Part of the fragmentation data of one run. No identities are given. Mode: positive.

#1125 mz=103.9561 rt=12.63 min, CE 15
<MZ>103.426</MZ>
<intensity>100</intensity>

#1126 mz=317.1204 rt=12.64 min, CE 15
<MZ>163.014 166.089 175.095 183.014 184.889 204.136 229.063 249.085 278.069 317.119</MZ>
<intensity>14 12 12 12 12 11 31 12 17 100</intensity>

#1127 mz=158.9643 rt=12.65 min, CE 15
<MZ>116.060 130.069 133.078 143.072 144.066 147.078</MZ>
<intensity>48 56 46 44 26 100</intensity>

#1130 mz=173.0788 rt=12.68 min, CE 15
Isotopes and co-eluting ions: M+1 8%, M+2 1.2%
<MZ>103.037 111.089 144.082 146.843 147.080 156.060 158.837 158.903 159.134 161.108</MZ>
<intensity>53 62 74 59 52 100 83 74 52 53</intensity>

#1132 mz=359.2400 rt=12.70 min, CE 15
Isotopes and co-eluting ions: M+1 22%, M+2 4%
<MZ>119.085 161.043 185.118 237.166 243.140 286.273 316.117 321.195 328.966 359.240</MZ>
<intensity>5 8 5 7 11 6 5 5 5 100</intensity>

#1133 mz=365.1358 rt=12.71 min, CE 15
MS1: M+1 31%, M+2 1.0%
<MZ>126.977 146.105 168.053 170.002 191.102 283.163 288.094 294.078 307.132 321.154</MZ>
<intensity>69 69 71 66 74 89 74 57 57 100</intensity>

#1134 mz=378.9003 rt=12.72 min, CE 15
<MZ>133.102 161.089 161.125 171.053 198.993 204.216 253.123 279.085 351.097 362.127</MZ>
<intensity>78 56 88 72 44 44 72 81 66 100</intensity>

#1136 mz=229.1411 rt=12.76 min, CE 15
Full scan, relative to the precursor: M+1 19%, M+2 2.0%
<MZ>117.047 127.059 128.063 143.074 146.098 189.109 192.125 202.808 214.132 229.144</MZ>
<intensity>59 45 47 66 72 47 52 41 61 100</intensity>

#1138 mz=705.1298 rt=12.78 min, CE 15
<MZ>199.047 368.874 433.786 447.873 471.328 474.000 475.435 483.797 651.804 705.129</MZ>
<intensity>11 16 12 10 10 13 11 9 13 100</intensity>

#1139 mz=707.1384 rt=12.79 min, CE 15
<MZ>106.951 349.931 441.940 563.379 616.240 618.090 636.112 665.284 702.022 707.144</MZ>
<intensity>61 79 51 62 51 44 67 55 47 100</intensity>

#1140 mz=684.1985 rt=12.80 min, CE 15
<MZ>207.029 207.034 221.084 267.000 281.052 341.017 343.015 355.071 429.088 684.203</MZ>
<intensity>14 20 29 17 24 100 15 19 46 15</intensity>

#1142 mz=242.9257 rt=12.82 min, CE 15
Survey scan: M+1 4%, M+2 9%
<MZ>120.112 136.923 144.029 159.029 160.852 178.906 199.038 217.926 221.190 233.023</MZ>
<intensity>64 62 100 66 72 96 72 64 66 74</intensity>

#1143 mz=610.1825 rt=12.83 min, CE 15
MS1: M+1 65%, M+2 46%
<MZ>147.066 221.084 265.019 266.998 281.049 281.055 295.910 355.070 356.074 372.354</MZ>
<intensity>87 65 71 91 72 100 52 88 58 79</intensity>

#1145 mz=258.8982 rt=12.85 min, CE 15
<MZ>130.063 148.076 151.106 160.091 162.125 174.107 188.143 203.160 212.094 212.145</MZ>
<intensity>73 100 73 58 91 97 82 88 72 79</intensity>

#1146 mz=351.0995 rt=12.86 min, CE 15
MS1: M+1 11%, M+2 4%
<MZ>103.057 119.085 160.100 184.893 213.015 229.173 239.044 270.198 274.072 307.249</MZ>
<intensity>55 63 100 47 92 61 61 84 53 63</intensity>

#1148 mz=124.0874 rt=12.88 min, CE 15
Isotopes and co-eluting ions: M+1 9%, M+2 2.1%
<MZ>103.872 111.023 113.028 115.079 122.055 124.087</MZ>
<intensity>31 26 25 26 25 100</intensity>

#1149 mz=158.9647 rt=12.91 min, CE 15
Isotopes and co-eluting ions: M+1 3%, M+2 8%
<MZ>107.062 117.056 131.063 133.077 142.064 143.075 147.083 157.086</MZ>
<intensity>86 54 54 75 93 54 60 100</intensity>

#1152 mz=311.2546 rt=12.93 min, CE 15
<MZ>154.109 183.076 199.057 223.126 226.138 233.164 241.079 254.112 270.085 311.259</MZ>
<intensity>50 54 80 46 52 85 57 46 72 100</intensity>

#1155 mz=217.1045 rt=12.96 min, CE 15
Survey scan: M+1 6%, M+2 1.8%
<MZ>107.068 132.003 150.067 161.194 175.138 177.113 188.105 203.079 205.090 217.103</MZ>
<intensity>51 32 86 32 45 37 51 27 40 100</intensity>

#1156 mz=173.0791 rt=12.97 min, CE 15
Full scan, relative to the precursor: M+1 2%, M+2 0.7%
<MZ>117.045 118.071 131.073 132.081 135.089 136.084 137.094 146.083 157.078 158.073</MZ>
<intensity>75 100 70 78 78 86 84 67 67 59</intensity>

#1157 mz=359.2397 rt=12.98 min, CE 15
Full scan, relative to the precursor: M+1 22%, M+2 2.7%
<MZ>109.076 134.095 161.108 200.865 236.107 285.116 317.159 325.303 337.275 359.238</MZ>
<intensity>16 4 6 8 6 10 4 5 4 100</intensity>

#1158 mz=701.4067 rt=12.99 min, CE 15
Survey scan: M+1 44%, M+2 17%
<MZ>122.925 141.919 158.963 172.112 267.993 327.086 355.064 554.075 632.421 701.407</MZ>
<intensity>5 3 5 3 3 5 3 4 5 100</intensity>

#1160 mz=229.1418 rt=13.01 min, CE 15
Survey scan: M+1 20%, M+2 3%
<MZ>119.059 124.022 137.117 152.062 156.900 171.095 191.969 200.970 201.882 218.259</MZ>
<intensity>69 75 100 55 65 63 59 59 67 67</intensity>

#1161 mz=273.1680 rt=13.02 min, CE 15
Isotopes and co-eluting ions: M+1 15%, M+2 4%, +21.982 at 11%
<MZ>137.088 160.075 169.088 172.086 176.140 206.193 232.083 243.156 258.106 273.167</MZ>
<intensity>31 25 40 28 24 22 22 27 32 100</intensity>

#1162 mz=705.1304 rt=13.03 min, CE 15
<MZ>249.938 332.919 434.753 551.325 568.389 607.392 607.413 663.453 663.846 705.126</MZ>
<intensity>29 39 36 71 26 88 33 78 51 100</intensity>

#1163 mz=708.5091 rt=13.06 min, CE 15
<MZ>158.963 216.927 226.950 287.027 495.260 551.333 552.329 607.382 607.393 664.453</MZ>
<intensity>48 48 40 47 39 100 57 63 88 57</intensity>

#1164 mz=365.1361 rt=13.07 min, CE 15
<MZ>170.946 183.023 198.010 199.088 230.041 232.814 265.045 311.080 326.961 365.134</MZ>
<intensity>53 53 58 65 100 62 100 53 56 79</intensity>

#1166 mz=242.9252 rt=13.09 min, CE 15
<MZ>107.926 107.964 111.061 124.086 137.160 143.995 160.824 170.061 183.843 220.226</MZ>
<intensity>55 69 69 67 78 69 66 57 100 67</intensity>

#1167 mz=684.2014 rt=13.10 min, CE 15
<MZ>207.034 281.052 341.017 342.018 343.016 355.071 357.069 429.092 430.092 584.441</MZ>
<intensity>34 32 100 22 22 26 26 22 22 21</intensity>

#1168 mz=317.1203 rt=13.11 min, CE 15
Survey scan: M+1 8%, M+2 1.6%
<MZ>146.979 154.066 162.104 162.902 184.889 219.174 223.096 249.120 285.154 317.117</MZ>
<intensity>57 68 54 86 68 71 100 64 50 75</intensity>

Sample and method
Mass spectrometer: Waters SYNAPT G2-S
